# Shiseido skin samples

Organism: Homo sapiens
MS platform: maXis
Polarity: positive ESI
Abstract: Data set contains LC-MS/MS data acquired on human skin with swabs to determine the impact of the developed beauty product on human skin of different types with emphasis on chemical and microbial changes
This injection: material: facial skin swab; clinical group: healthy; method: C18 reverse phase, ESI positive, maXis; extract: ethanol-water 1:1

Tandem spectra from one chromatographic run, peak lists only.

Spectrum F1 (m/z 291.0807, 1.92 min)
123.044   39%, 131.063   5%, 139.039   100%, 147.043   8%, 157.083   14%, 163.040   6%, 163.075   5%, 165.054   18%, 174.112   7%, 181.047   6%, 189.053   5%, 208.082   5%, 223.015   5%, 245.067   6%, 255.903   5%, 273.081   9%, 274.091   5%, 289.108   6%

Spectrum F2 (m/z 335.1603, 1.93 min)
83.019   82%, 115.117   67%, 135.099   58%, 148.116   90%, 249.082   87%, 254.876   28%, 270.193   56%, 288.879   100%, 303.143   67%, 308.896   99%, 310.139   75%, 314.883   54%, 314.987   52%, 317.000   46%, 333.204   46%

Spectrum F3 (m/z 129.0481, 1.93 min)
85.069   100%

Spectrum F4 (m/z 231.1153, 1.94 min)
100.866   17%, 147.043   79%, 167.022   94%, 172.971   100%, 194.981   77%, 201.917   23%, 209.150   16%, 212.090   54%, 213.030   87%, 215.106   72%

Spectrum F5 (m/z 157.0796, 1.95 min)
84.959   4%, 106.960   8%, 133.976   13%, 138.993   6%, 157.083   100%

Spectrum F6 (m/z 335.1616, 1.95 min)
167.068   90%, 233.291   17%, 234.967   99%, 245.003   100%, 263.077   80%, 272.885   78%, 275.156   45%, 282.912   100%, 298.091   65%, 306.178   56%, 319.206   50%

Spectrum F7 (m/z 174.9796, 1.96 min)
115.077   18%, 122.952   23%, 131.082   19%, 139.075   18%, 142.980   23%, 154.020   29%, 156.960   42%, 156.978   35%, 174.981   100%

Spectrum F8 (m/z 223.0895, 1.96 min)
104.082   18%, 130.063   10%, 159.966   31%, 204.041   30%, 223.092   100%

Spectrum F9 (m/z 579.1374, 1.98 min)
99.044   28%, 135.045   45%, 139.038   32%, 163.036   63%, 276.052   26%, 287.053   39%, 288.060   27%, 289.071   60%, 291.087   100%, 301.068   34%, 347.041   26%, 384.128   29%, 395.690   28%, 427.103   64%, 434.677   37%, 454.061   34%, 516.316   26%, 570.235   30%

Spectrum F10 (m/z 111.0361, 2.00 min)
74.974   95%, 91.027   100%, 96.008   30%

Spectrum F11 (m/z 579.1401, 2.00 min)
127.037   42%, 203.031   17%, 247.060   25%, 251.062   22%, 253.041   18%, 275.056   27%, 283.065   32%, 287.052   32%, 289.066   72%, 290.072   22%, 290.113   20%, 291.087   100%, 299.056   19%, 409.089   36%, 427.101   40%, 428.090   27%, 454.127   22%, 579.147   44%

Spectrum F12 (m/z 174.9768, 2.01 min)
116.087   35%, 132.100   23%, 134.012   32%, 138.963   15%, 156.963   100%, 157.094   35%

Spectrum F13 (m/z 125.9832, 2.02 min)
107.947   100%

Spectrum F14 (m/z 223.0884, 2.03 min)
99.986   91%, 101.059   100%, 118.941   73%, 174.021   90%, 177.055   62%, 182.982   60%, 191.934   75%, 200.996   70%, 219.869   49%

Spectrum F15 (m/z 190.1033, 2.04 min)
118.085   6%, 144.101   100%, 145.103   6%, 170.960   10%, 172.093   8%, 181.801   7%, 182.992   5%

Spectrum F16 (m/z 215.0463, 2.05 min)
143.118   14%, 154.962   6%, 171.149   34%, 174.972   35%, 178.996   5%, 183.029   28%, 192.035   100%, 197.013   34%, 199.101   8%, 199.146   19%, 203.924   31%, 204.025   29%

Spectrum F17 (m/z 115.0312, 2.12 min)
101.022   100%, 110.871   24%

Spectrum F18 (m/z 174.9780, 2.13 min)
115.039   22%, 130.044   27%, 130.999   14%, 138.961   20%, 148.016   32%, 155.999   17%, 156.970   30%, 174.982   100%

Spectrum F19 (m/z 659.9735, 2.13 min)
163.047   44%, 175.078   39%, 198.078   30%, 211.071   38%, 215.103   30%, 307.111   44%, 308.813   26%, 328.954   33%, 358.821   27%, 384.340   43%, 393.066   32%, 512.142   30%, 530.030   46%, 532.837   31%, 600.119   26%, 627.379   27%, 657.363   32%, 659.981   100%

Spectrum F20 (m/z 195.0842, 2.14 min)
131.004   3%, 138.068   2%, 139.074   3%, 166.980   2%, 167.018   2%, 168.999   3%, 176.981   11%, 195.087   100%

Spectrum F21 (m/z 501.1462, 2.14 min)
137.065   68%, 157.086   73%, 200.140   40%, 237.128   36%, 240.122   47%, 303.121   36%, 317.085   97%, 317.176   41%, 342.752   38%, 356.024   58%, 368.891   36%, 393.111   40%, 394.035   47%, 434.238   39%, 445.072   41%, 471.110   100%, 498.507   44%, 498.993   39%

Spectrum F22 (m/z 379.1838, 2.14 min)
112.963   18%, 133.964   27%, 186.057   32%, 199.135   100%, 237.032   20%, 261.042   23%, 272.138   20%, 286.095   20%, 313.199   30%, 316.064   20%, 318.231   87%, 319.234   55%, 331.015   32%, 332.222   19%, 332.889   18%, 333.210   22%, 349.087   21%, 376.896   18%

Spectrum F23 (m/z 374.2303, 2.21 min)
86.093   8%, 133.081   12%, 145.089   20%, 163.092   9%, 178.044   7%, 207.121   9%, 230.081   9%, 247.932   10%, 255.153   8%, 295.996   7%, 313.185   8%, 327.855   11%, 348.852   8%, 354.890   6%, 355.064   9%, 357.155   7%, 357.212   100%, 358.235   14%

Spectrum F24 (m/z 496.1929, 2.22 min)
127.039   10%, 133.047   22%, 170.055   9%, 178.060   12%, 185.081   100%, 186.084   23%, 202.051   11%, 211.087   9%, 221.082   9%, 299.111   10%, 317.125   18%, 344.147   10%, 360.950   12%, 383.882   11%, 415.074   9%, 450.956   10%, 479.173   12%, 481.184   9%

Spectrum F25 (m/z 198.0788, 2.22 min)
95.046   20%, 120.952   4%, 156.011   8%, 174.971   14%, 174.987   11%, 176.080   17%, 176.982   14%, 179.180   10%, 185.046   11%, 192.984   10%, 198.082   100%

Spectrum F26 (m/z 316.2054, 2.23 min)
102.091   100%, 128.103   52%, 149.059   76%, 173.122   41%, 181.043   42%, 181.085   37%, 185.079   53%, 197.081   41%, 209.083   86%, 227.080   45%, 235.094   44%, 255.120   75%, 263.098   46%, 263.880   57%, 274.113   52%, 276.975   63%, 289.107   43%, 307.894   48%

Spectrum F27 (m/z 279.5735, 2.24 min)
97.028   57%, 98.977   34%, 101.059   37%, 117.032   27%, 149.022   24%, 167.032   30%, 170.059   25%, 183.069   20%, 184.070   28%, 185.031   26%, 185.083   39%, 207.014   29%, 215.055   21%, 223.055   32%, 259.066   30%, 261.027   27%, 268.076   100%, 269.073   31%

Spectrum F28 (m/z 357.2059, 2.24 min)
132.102   74%, 133.085   73%, 136.072   92%, 163.074   53%, 171.135   100%, 189.109   94%, 226.077   79%, 232.066   52%, 257.093   41%, 301.153   80%, 313.119   98%, 313.202   79%, 331.210   44%, 355.284   83%

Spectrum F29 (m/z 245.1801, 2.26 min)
86.096   100%, 183.103   19%, 202.072   30%, 203.109   23%, 221.068   24%, 226.969   18%, 227.991   28%, 237.092   16%

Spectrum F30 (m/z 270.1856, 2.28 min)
95.083   6%, 103.011   5%, 103.073   6%, 133.086   14%, 147.098   17%, 164.995   4%, 178.124   4%, 195.017   6%, 202.120   4%, 210.143   3%, 234.954   8%, 250.084   3%, 250.941   4%, 252.908   4%, 252.967   4%, 252.995   4%, 253.165   100%, 254.173   11%
